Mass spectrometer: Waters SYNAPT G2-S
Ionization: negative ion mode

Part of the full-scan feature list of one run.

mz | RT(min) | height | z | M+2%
274.981 | 1.24 | 1.7e2 | - | -
195.140 | 1.24 | 1.6e2 | - | -
269.141 | 1.24 | 1.4e2 | - | -
236.910 | 1.24 | 1.3e2 | - | -
79.957 | 1.24 | 1.2e2 | - | -
258.053 | 1.29 | 2.3e2 | - | -
182.010 | 1.29 | 2.0e2 | - | -
298.957 | 1.29 | 1.9e2 | - | -
100.926 | 1.29 | 1.7e2 | - | -
214.019 | 1.29 | 1.5e2 | - | -
208.988 | 1.29 | 1.2e2 | - | -
208.917 | 1.34 | 2.2e2 | - | -
628.268 | 1.34 | 1.9e2 | - | -
488.309 | 1.34 | 1.6e2 | - | -
265.112 | 1.34 | 1.3e2 | - | -
443.303 | 1.34 | 1.2e2 | - | -
384.161 | 1.34 | 1.2e2 | - | -
354.205 | 1.34 | 1.1e2 | - | -
791.493 | 1.39 | 3.7e2 | - | -
103.977 | 1.39 | 3.6e2 | - | -
155.952 | 1.39 | 3.1e2 | - | -
304.914 | 1.39 | 2.6e2 | - | -
179.072 | 1.39 | 1.6e2 | - | -
401.121 | 1.39 | 1.5e2 | - | -
185.082 | 1.39 | 1.5e2 | - | -
361.167 | 1.39 | 1.5e2 | - | -
273.018 | 1.39 | 1.3e2 | - | -
223.030 | 1.44 | 2.1e2 | - | -
315.255 | 1.44 | 1.9e2 | - | -
510.313 | 1.44 | 1.9e2 | - | -
387.287 | 1.44 | 1.8e2 | - | -
350.127 | 1.44 | 1.6e2 | - | -
199.026 | 1.44 | 1.5e2 | - | -
395.172 | 1.44 | 1.2e2 | - | -
219.103 | 1.44 | 1.2e2 | - | -
425.082 | 1.44 | 1.1e2 | - | -
259.037 | 1.52 | 3.3e2 | - | -
152.035 | 1.52 | 2.1e2 | - | -
250.145 | 1.52 | 1.8e2 | - | -
283.191 | 1.52 | 1.7e2 | - | -
395.259 | 1.52 | 1.7e2 | - | -
295.156 | 1.52 | 1.7e2 | - | -
196.062 | 1.52 | 1.5e2 | - | -
275.092 | 1.52 | 1.4e2 | - | -
151.040 | 1.52 | 1.4e2 | - | -
229.145 | 1.52 | 1.3e2 | - | -
113.926 | 1.52 | 1.3e2 | - | -
211.098 | 1.57 | 3.2e2 | - | -
185.962 | 1.57 | 2.8e2 | - | -
323.190 | 1.57 | 2.5e2 | - | -
161.013 | 1.57 | 2.1e2 | - | -
379.179 | 1.57 | 1.8e2 | - | -
313.202 | 1.57 | 1.7e2 | - | -
215.166 | 1.57 | 1.7e2 | - | -
295.185 | 1.57 | 1.6e2 | - | -
469.158 | 1.57 | 1.3e2 | - | -
281.142 | 1.57 | 1.3e2 | - | -
131.083 | 1.57 | 1.3e2 | - | -
253.077 | 1.62 | 2.1e2 | - | -
322.214 | 1.62 | 1.9e2 | - | -
280.966 | 1.62 | 1.3e2 | - | -
962.656 | 1.67 | 2.8e2 | - | -
270.206 | 1.67 | 2.4e2 | - | -
181.015 | 1.67 | 2.3e2 | - | -
612.314 | 1.67 | 2.2e2 | - | -
285.207 | 1.67 | 2.2e2 | - | -
171.984 | 1.67 | 2.1e2 | - | -
253.083 | 1.67 | 2.0e2 | - | -
223.120 | 1.67 | 1.6e2 | - | -
189.058 | 1.67 | 1.6e2 | - | -
180.914 | 1.67 | 1.5e2 | - | -
294.137 | 1.67 | 1.4e2 | - | -
225.149 | 1.67 | 1.3e2 | - | -
206.010 | 1.67 | 1.2e2 | - | -
290.140 | 1.67 | 1.2e2 | - | -
441.300 | 1.67 | 1.2e2 | - | -
949.677 | 1.72 | 3.1e2 | - | -
387.119 | 1.72 | 2.2e2 | - | -
162.019 | 1.72 | 1.9e2 | - | -
239.066 | 1.72 | 1.8e2 | - | -
349.242 | 1.72 | 1.6e2 | - | -
565.322 | 1.72 | 1.6e2 | - | -
144.982 | 1.72 | 1.6e2 | - | -
227.167 | 1.72 | 1.4e2 | - | -
209.104 | 1.72 | 1.3e2 | - | -
101.981 | 1.77 | 1.7e2 | - | -
353.161 | 1.77 | 1.4e2 | - | -
181.012 | 1.82 | 2.1e2 | - | -
223.026 | 1.82 | 1.9e2 | - | -
292.947 | 1.82 | 1.5e2 | - | -
179.036 | 1.82 | 1.4e2 | - | -
354.205 | 1.82 | 1.1e2 | - | -
338.067 | 1.82 | 1.1e2 | - | -
218.983 | 1.87 | 3.6e2 | - | -
611.312 | 1.87 | 3.2e2 | - | -
327.126 | 1.87 | 2.5e2 | - | -
466.314 | 1.87 | 1.9e2 | - | -
68.996 | 1.87 | 1.7e2 | - | -
378.155 | 1.87 | 1.6e2 | - | -
282.099 | 1.87 | 1.4e2 | - | -
156.981 | 1.87 | 1.3e2 | - | -
627.272 | 1.92 | 2.2e2 | - | -
281.176 | 1.92 | 2.1e2 | - | -
327.267 | 1.92 | 1.6e2 | - | -
309.206 | 1.92 | 1.6e2 | - | -
209.048 | 1.92 | 1.4e2 | - | -
136.984 | 1.92 | 1.2e2 | - | -
126.905 | 2.00 | 3.3e2 | - | -
327.255 | 2.00 | 1.9e2 | - | -
244.005 | 2.00 | 1.8e2 | - | -
118.966 | 2.00 | 1.5e2 | - | -
251.061 | 2.00 | 1.3e2 | - | -
395.250 | 2.05 | 1.6e2 | - | -
144.923 | 2.05 | 1.6e2 | - | -
967.663 | 2.10 | 3.2e2 | - | -
788.971 | 2.10 | 2.3e2 | - | -
210.041 | 2.10 | 2.1e2 | - | -
274.983 | 2.10 | 1.5e2 | - | -
369.174 | 2.10 | 1.5e2 | - | -
238.072 | 2.10 | 1.4e2 | - | -
223.035 | 2.10 | 1.4e2 | - | -
393.229 | 2.10 | 1.1e2 | - | -
178.949 | 2.15 | 2.4e2 | - | -
1065.659 | 2.15 | 2.1e2 | - | -
306.076 | 2.15 | 2.1e2 | - | -
380.162 | 2.15 | 2.0e2 | - | -
265.110 | 2.15 | 1.9e2 | - | -
196.062 | 2.15 | 1.4e2 | - | -
667.062 | 2.15 | 1.1e2 | - | -
197.963 | 2.20 | 4.0e2 | - | -
514.325 | 2.20 | 2.4e2 | - | -
217.110 | 2.20 | 2.1e2 | - | -
251.019 | 2.20 | 1.9e2 | - | -
208.986 | 2.20 | 1.8e2 | - | -
239.093 | 2.20 | 1.6e2 | - | -
254.042 | 2.20 | 1.6e2 | - | -
236.910 | 2.20 | 1.3e2 | - | -
285.171 | 2.20 | 1.1e2 | - | -
212.979 | 2.25 | 3.2e2 | - | -
258.056 | 2.25 | 3.0e2 | - | -
171.066 | 2.25 | 2.2e2 | - | -
365.236 | 2.25 | 1.9e2 | - | -
333.207 | 2.25 | 1.4e2 | - | -
197.024 | 2.25 | 1.4e2 | - | -
280.166 | 2.25 | 9.5e1 | - | -
287.068 | 2.30 | 3.5e2 | - | -
967.675 | 2.30 | 2.0e2 | - | -
267.125 | 2.30 | 1.9e2 | - | -
166.926 | 2.30 | 1.6e2 | - | -
792.500 | 2.30 | 1.6e2 | - | -
204.958 | 2.30 | 1.4e2 | - | -
200.015 | 2.30 | 1.3e2 | - | -
395.264 | 2.35 | 2.4e2 | - | -
209.082 | 2.35 | 2.0e2 | - | -
1018.662 | 2.35 | 1.1e2 | - | -
1065.651 | 2.40 | 1.6e2 | - | -
130.984 | 2.40 | 1.4e2 | - | -
311.223 | 2.40 | 1.3e2 | - | -
241.145 | 2.48 | 2.6e2 | - | -
229.953 | 2.48 | 1.8e2 | - | -
295.176 | 2.48 | 1.8e2 | - | -
298.246 | 2.48 | 1.2e2 | - | -
176.961 | 2.53 | 3.1e2 | - | -
382.181 | 2.53 | 2.6e2 | - | -
186.043 | 2.53 | 2.1e2 | - | -
223.030 | 2.53 | 2.0e2 | - | -
179.037 | 2.53 | 2.0e2 | - | -
455.144 | 2.53 | 1.9e2 | - | -
102.957 | 2.53 | 1.8e2 | - | -
267.151 | 2.58 | 2.1e2 | - | -
182.874 | 2.58 | 1.6e2 | - | -
336.228 | 2.58 | 1.5e2 | - | -
401.124 | 2.63 | 1.8e2 | - | -
240.026 | 2.63 | 1.6e2 | - | -
499.365 | 2.63 | 1.4e2 | - | -
267.198 | 2.63 | 1.3e2 | - | -
140.011 | 2.63 | 1.2e2 | - | -
367.285 | 2.63 | 1.2e2 | - | -
283.192 | 2.68 | 2.8e2 | - | -
353.162 | 2.68 | 2.7e2 | - | -
323.221 | 2.68 | 2.2e2 | - | -
222.041 | 2.68 | 2.1e2 | - | -
138.103 | 2.68 | 2.0e2 | - | -
571.350 | 2.68 | 2.0e2 | - | -
308.152 | 2.68 | 1.9e2 | - | -
209.085 | 2.68 | 1.8e2 | - | -
224.056 | 2.68 | 1.5e2 | - | -
169.088 | 2.68 | 1.5e2 | - | -
223.064 | 2.68 | 1.5e2 | - | -
627.267 | 2.68 | 1.4e2 | - | -
323.192 | 2.68 | 1.4e2 | - | -
565.323 | 2.68 | 1.4e2 | - | -
395.173 | 2.68 | 1.3e2 | - | -
215.094 | 2.68 | 1.2e2 | - | -
347.121 | 2.68 | 1.2e2 | - | -
287.221 | 2.68 | 1.1e2 | - | -
167.035 | 2.68 | 1.1e2 | - | -
440.188 | 2.74 | 3.7e2 | 1 | -
331.120 | 2.74 | 3.2e2 | - | -
377.273 | 2.74 | 3.1e2 | - | -
385.188 | 2.74 | 2.8e2 | - | -
185.082 | 2.74 | 2.2e2 | - | -
269.176 | 2.74 | 2.0e2 | - | -
471.334 | 2.74 | 2.0e2 | - | -
377.162 | 2.74 | 1.9e2 | - | -
344.136 | 2.74 | 1.8e2 | - | -
489.279 | 2.74 | 1.5e2 | - | -
441.203 | 2.74 | 1.4e2 | - | -
146.983 | 2.74 | 1.4e2 | - | -
354.151 | 2.74 | 1.4e2 | - | -
260.108 | 2.74 | 1.3e2 | - | -
190.013 | 2.74 | 1.3e2 | - | -
299.151 | 2.74 | 1.2e2 | - | -
393.232 | 2.74 | 1.2e2 | - | -
323.030 | 2.74 | 1.1e2 | - | -
100.926 | 2.79 | 2.1e2 | - | -
313.104 | 2.79 | 1.9e2 | - | -
469.283 | 2.79 | 1.8e2 | - | -
341.143 | 2.79 | 1.6e2 | - | -
258.054 | 2.84 | 2.8e2 | - | -
612.315 | 2.84 | 2.1e2 | - | -
238.072 | 2.84 | 2.1e2 | - | -
295.181 | 2.84 | 1.6e2 | - | -
529.307 | 2.84 | 1.5e2 | - | -
510.313 | 2.89 | 1.9e2 | - | -
223.119 | 2.89 | 1.7e2 | - | -
146.986 | 2.89 | 1.3e2 | - | -
323.121 | 2.89 | 1.2e2 | - | -
230.986 | 2.97 | 2.3e2 | - | -
160.892 | 2.97 | 1.6e2 | - | -
225.114 | 2.97 | 1.2e2 | - | -
963.655 | 3.02 | 2.5e2 | - | -
129.017 | 3.02 | 2.1e2 | - | -
152.035 | 3.02 | 2.0e2 | - | -
469.157 | 3.02 | 1.9e2 | - | -
143.988 | 3.02 | 1.4e2 | - | -
281.106 | 3.02 | 1.4e2 | - | -
249.034 | 3.02 | 1.4e2 | - | -
310.931 | 3.02 | 1.4e2 | - | -
237.113 | 3.07 | 1.2e2 | - | -
515.329 | 3.12 | 2.7e2 | - | -
963.647 | 3.12 | 2.4e2 | - | -
144.983 | 3.12 | 2.0e2 | - | -
178.977 | 3.12 | 1.8e2 | - | -
283.155 | 3.12 | 1.6e2 | - | -
159.893 | 3.12 | 1.6e2 | - | -
135.046 | 3.12 | 1.5e2 | - | -
237.043 | 3.12 | 1.2e2 | - | -
249.807 | 3.17 | 3.6e2 | - | -
323.165 | 3.17 | 2.0e2 | - | -
181.012 | 3.17 | 1.9e2 | - | -
281.141 | 3.17 | 1.7e2 | - | -
223.030 | 3.17 | 1.6e2 | - | -
156.895 | 3.17 | 1.6e2 | - | -
222.042 | 3.17 | 1.4e2 | - | -
240.027 | 3.17 | 1.1e2 | - | -
222.002 | 3.17 | 9.7e1 | - | -
251.060 | 3.22 | 2.2e2 | - | -
199.026 | 3.22 | 1.7e2 | - | -
788.983 | 3.27 | 3.1e2 | - | -
381.191 | 3.27 | 1.9e2 | - | -
327.258 | 3.27 | 1.6e2 | - | -
130.983 | 3.27 | 1.5e2 | - | -
346.056 | 3.27 | 1.5e2 | - | -
399.275 | 3.27 | 1.2e2 | - | -
275.089 | 3.32 | 2.7e2 | - | -
336.229 | 3.32 | 2.3e2 | - | -
306.077 | 3.32 | 2.0e2 | - | -
469.158 | 3.32 | 1.7e2 | - | -
227.030 | 3.32 | 1.3e2 | - | -
280.967 | 3.37 | 2.0e2 | - | -
253.082 | 3.37 | 1.9e2 | - | -
290.140 | 3.37 | 1.6e2 | - | -
471.332 | 3.37 | 1.6e2 | - | -
153.973 | 3.37 | 1.5e2 | - | -
260.109 | 3.37 | 1.4e2 | - | -
455.139 | 3.37 | 1.4e2 | - | -
194.048 | 3.45 | 2.9e2 | - | -
337.167 | 3.45 | 2.3e2 | - | -
387.287 | 3.45 | 1.8e2 | - | -
181.052 | 3.45 | 1.7e2 | - | -
368.237 | 3.45 | 1.7e2 | - | -
383.144 | 3.45 | 1.6e2 | - | -
310.929 | 3.45 | 1.4e2 | - | -
394.175 | 3.50 | 2.7e2 | - | -
211.134 | 3.50 | 2.5e2 | - | -
162.982 | 3.50 | 2.4e2 | - | -
341.269 | 3.50 | 2.0e2 | - | -
942.655 | 3.50 | 2.0e2 | - | -
379.215 | 3.50 | 1.7e2 | - | -
179.001 | 3.50 | 1.6e2 | - | -
315.195 | 3.50 | 1.5e2 | - | -
329.234 | 3.50 | 1.3e2 | - | -
382.180 | 3.55 | 3.3e2 | - | -
962.656 | 3.55 | 3.2e2 | - | -
391.253 | 3.55 | 2.8e2 | - | -
354.219 | 3.55 | 2.6e2 | - | -
245.984 | 3.55 | 2.6e2 | - | -
113.926 | 3.55 | 2.5e2 | - | -
613.395 | 3.55 | 2.3e2 | - | -
327.217 | 3.55 | 2.2e2 | - | -
128.929 | 3.55 | 2.2e2 | - | -
497.334 | 3.55 | 2.2e2 | - | -
274.982 | 3.55 | 1.9e2 | - | -
385.203 | 3.55 | 1.8e2 | - | -
405.267 | 3.55 | 1.7e2 | - | -
235.064 | 3.55 | 1.7e2 | - | -
337.184 | 3.60 | 2.9e2 | - | -
353.141 | 3.60 | 2.6e2 | - | -
269.176 | 3.60 | 2.1e2 | - | -
585.365 | 3.60 | 1.9e2 | - | -
449.293 | 3.60 | 1.8e2 | - | -
173.031 | 3.60 | 1.3e2 | - | -
949.675 | 3.65 | 4.0e2 | - | -
118.925 | 3.65 | 3.3e2 | - | -
499.365 | 3.65 | 2.6e2 | - | -
210.041 | 3.65 | 2.4e2 | - | -
220.146 | 3.65 | 2.3e2 | - | -
443.303 | 3.65 | 2.2e2 | - | -
237.110 | 3.65 | 1.9e2 | - | -
467.307 | 3.65 | 1.9e2 | - | -
101.981 | 3.65 | 1.8e2 | - | -
627.412 | 3.65 | 1.8e2 | - | -
333.206 | 3.65 | 1.7e2 | - | -
347.115 | 3.65 | 1.6e2 | - | -
270.990 | 3.65 | 1.6e2 | - | -
423.165 | 3.65 | 1.6e2 | - | -
395.317 | 3.70 | 2.2e2 | - | -
431.192 | 3.70 | 2.1e2 | - | -
327.263 | 3.70 | 1.8e2 | - | -
353.304 | 3.70 | 1.8e2 | - | -
298.958 | 3.70 | 1.8e2 | - | -
437.198 | 3.70 | 1.8e2 | - | -
215.165 | 3.70 | 1.6e2 | - | -
308.196 | 3.70 | 1.5e2 | - | -
315.182 | 3.75 | 4.1e2 | - | -
377.274 | 3.75 | 3.0e2 | - | -
144.923 | 3.75 | 2.9e2 | - | -
313.239 | 3.75 | 2.8e2 | - | -
363.221 | 3.75 | 2.7e2 | - | -
461.158 | 3.75 | 2.6e2 | - | -
367.286 | 3.75 | 2.4e2 | - | -
409.189 | 3.75 | 2.2e2 | - | -
145.931 | 3.75 | 2.2e2 | - | -
474.287 | 3.75 | 2.1e2 | - | -
316.947 | 3.75 | 2.0e2 | - | -
263.166 | 3.75 | 1.9e2 | - | -
138.103 | 3.75 | 1.6e2 | - | -
294.134 | 3.75 | 1.5e2 | - | -
361.165 | 3.80 | 4.2e2 | - | -
463.310 | 3.80 | 4.2e2 | - | -
395.261 | 3.80 | 3.8e2 | - | -
475.175 | 3.80 | 3.7e2 | - | -
310.175 | 3.80 | 3.6e2 | - | -
457.317 | 3.80 | 3.4e2 | - | -
505.356 | 3.80 | 2.9e2 | - | -
413.224 | 3.80 | 2.8e2 | - | -
285.207 | 3.80 | 2.7e2 | - | -
382.250 | 3.80 | 2.7e2 | - | -
315.254 | 3.80 | 2.6e2 | - | -
269.140 | 3.80 | 2.6e2 | - | -
669.458 | 3.80 | 2.4e2 | - | -
249.116 | 3.80 | 2.3e2 | - | -
571.349 | 3.80 | 2.2e2 | - | -
287.223 | 3.80 | 2.2e2 | - | -
209.084 | 3.80 | 2.1e2 | - | -
279.126 | 3.80 | 2.1e2 | - | -
367.214 | 3.80 | 2.0e2 | - | -
397.164 | 3.80 | 2.0e2 | - | -
209.155 | 3.80 | 2.0e2 | - | -
295.182 | 3.80 | 2.0e2 | - | -
129.976 | 3.80 | 1.9e2 | - | -
299.187 | 3.80 | 1.9e2 | - | -
411.183 | 3.80 | 1.9e2 | - | -
236.909 | 3.80 | 1.8e2 | - | -
160.976 | 3.80 | 1.8e2 | - | -
329.196 | 3.80 | 1.8e2 | - | -
281.140 | 3.80 | 1.8e2 | - | -
251.129 | 3.80 | 1.8e2 | - | -
943.653 | 3.80 | 1.7e2 | - | -
599.380 | 3.80 | 1.7e2 | - | -
339.255 | 3.80 | 1.7e2 | - | -
433.333 | 3.80 | 1.7e2 | - | -
355.286 | 3.80 | 1.6e2 | - | -
617.356 | 3.80 | 1.6e2 | - | -
395.176 | 3.80 | 1.6e2 | - | -
280.966 | 3.80 | 1.5e2 | - | -
187.134 | 3.80 | 1.4e2 | - | -
166.926 | 3.80 | 1.4e2 | - | -
267.196 | 3.85 | 2.5e2 | - | -
327.255 | 3.85 | 2.3e2 | - | -
349.241 | 3.85 | 2.2e2 | - | -
353.160 | 3.85 | 2.1e2 | - | -
283.154 | 3.85 | 2.0e2 | - | -
365.235 | 3.85 | 2.0e2 | - | -
429.153 | 3.85 | 1.8e2 | - | -
397.156 | 3.85 | 1.6e2 | - | -
186.036 | 3.93 | 3.6e2 | - | -
253.145 | 3.93 | 3.0e2 | - | -
471.335 | 3.93 | 2.9e2 | - | -
